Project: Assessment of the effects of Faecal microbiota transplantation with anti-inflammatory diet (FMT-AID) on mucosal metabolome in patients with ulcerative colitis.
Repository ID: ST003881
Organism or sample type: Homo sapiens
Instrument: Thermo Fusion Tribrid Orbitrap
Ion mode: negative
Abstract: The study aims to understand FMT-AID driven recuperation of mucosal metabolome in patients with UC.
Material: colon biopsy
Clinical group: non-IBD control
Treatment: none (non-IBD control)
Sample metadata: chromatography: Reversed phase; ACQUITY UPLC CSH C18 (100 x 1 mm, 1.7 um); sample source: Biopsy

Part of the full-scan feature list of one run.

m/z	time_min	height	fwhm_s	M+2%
161.0818	6.53	3.2e4	11	-
227.0133	6.53	2.5e4	11	-
246.8866	6.53	2.0e4	258	-
306.9193	6.53	9.6e3	27	-
100.0038	6.53	8.0e3	50	-
277.8769	6.53	6.5e3	21	-
588.0756	6.53	6.3e3	14	-
146.9232	6.56	3.1e4	27	-
254.9171	6.56	2.6e4	133	-
229.0983	6.56	2.0e4	9	-
316.8875	6.56	1.9e4	131	-
226.1198	6.56	1.8e4	9	-
506.9590	6.56	1.6e4	11	-
375.1299	6.56	1.1e4	12	-
116.9306	6.56	9.3e3	21	-
628.0566	6.56	7.7e3	43	-
174.9605	6.56	7.2e3	43	-
443.8657	6.56	7.0e3	48	-
421.0132	6.59	5.3e4	7	-
438.0033	6.59	4.1e4	7	-
410.9843	6.59	1.8e4	7	-
176.9603	6.59	1.5e4	293	-
225.0171	6.59	1.0e4	178	-
489.5715	6.59	9.2e3	28	-
418.0970	6.59	8.7e3	73	-
243.1715	6.59	8.4e3	7	-
237.0617	6.59	8.3e3	51	-
195.0663	6.59	6.6e3	16	-
100.9258	6.59	6.2e3	55	-
145.0618	6.59	5.8e3	14	-
395.0598	6.62	1.9e4	20	-
652.0818	6.62	1.2e4	167	-
280.0829	6.62	1.1e4	36	-
245.0966	6.62	9.7e3	7	-
218.9635	6.62	7.0e3	46	-
154.9961	6.62	6.4e3	60	-
368.8897	6.62	6.2e3	18	-
90.9081	6.62	6.2e3	36	-
354.9575	6.62	6.0e3	18	-
373.1043	6.65	4.0e4	7	-
339.1662	6.65	2.7e4	9	-
233.1032	6.65	2.0e4	16	-
758.8694	6.65	2.0e4	11	-
166.9243	6.65	1.5e4	285	-
215.1038	6.65	9.8e3	7	-
224.9993	6.65	8.6e3	101	-
184.9503	6.65	7.6e3	20	-
170.8332	6.65	6.9e3	18	-
175.0247	6.65	6.1e3	11	-
286.1774	6.65	6.0e3	16	-
650.7917	6.68	2.8e4	9	-
229.0620	6.68	1.9e4	9	-
199.0588	6.68	1.4e4	12	-
261.1247	6.68	1.2e4	41	-
211.9181	6.68	1.0e4	172	-
271.9295	6.68	9.6e3	126	-
121.9439	6.68	8.8e3	87	-
289.9344	6.68	7.6e3	123	-
246.9365	6.68	7.0e3	27	-
330.9209	6.68	6.8e3	21	-
254.9392	6.68	6.1e3	21	-
256.0803	6.70	3.3e4	9	-
259.9338	6.70	1.1e4	171	-
181.0482	6.73	1.2e5	9	-
249.0358	6.73	3.3e4	7	-
243.0188	6.73	2.8e4	7	-
97.0657	6.73	2.2e4	9	-
342.1672	6.73	2.2e4	12	-
208.0615	6.73	1.6e4	9	-
438.5667	6.73	1.6e4	124	-
311.0063	6.73	1.3e4	9	-
438.1343	6.73	6.9e3	20	-
197.0222	6.73	6.0e3	9	-
332.1254	6.76	2.8e4	7	-
325.5372	6.76	2.1e4	155	-
213.0769	6.76	1.5e4	28	-
316.5319	6.76	7.8e3	11	-
145.9416	6.76	6.7e3	12	-
279.8569	6.76	6.1e3	16	-
250.0722	6.79	6.6e4	23	-
219.9516	6.79	1.5e4	178	-
204.0415	6.79	9.7e3	7	-
127.0035	6.79	6.8e3	36	-
90.9938	6.82	5.0e4	27	-
91.0132	6.82	3.9e4	27	-
209.0851	6.82	1.7e4	11	-
318.0596	6.82	7.5e3	9	-
96.9492	6.82	6.0e3	23	-
327.1176	6.85	4.1e4	9	-
174.0020	6.85	3.4e4	112	-
743.4064	6.85	2.0e4	9	-
229.1083	6.85	1.5e4	18	-
206.0823	6.85	9.5e3	20	-
434.1306	6.88	1.1e5	59	-
185.0819	6.88	5.1e4	11	-
215.0926	6.88	3.2e4	30	-
344.1829	6.88	2.4e4	16	-
177.9570	6.88	1.6e4	194	-
229.1195	6.88	1.5e4	12	-
326.2087	6.88	1.3e4	9	-
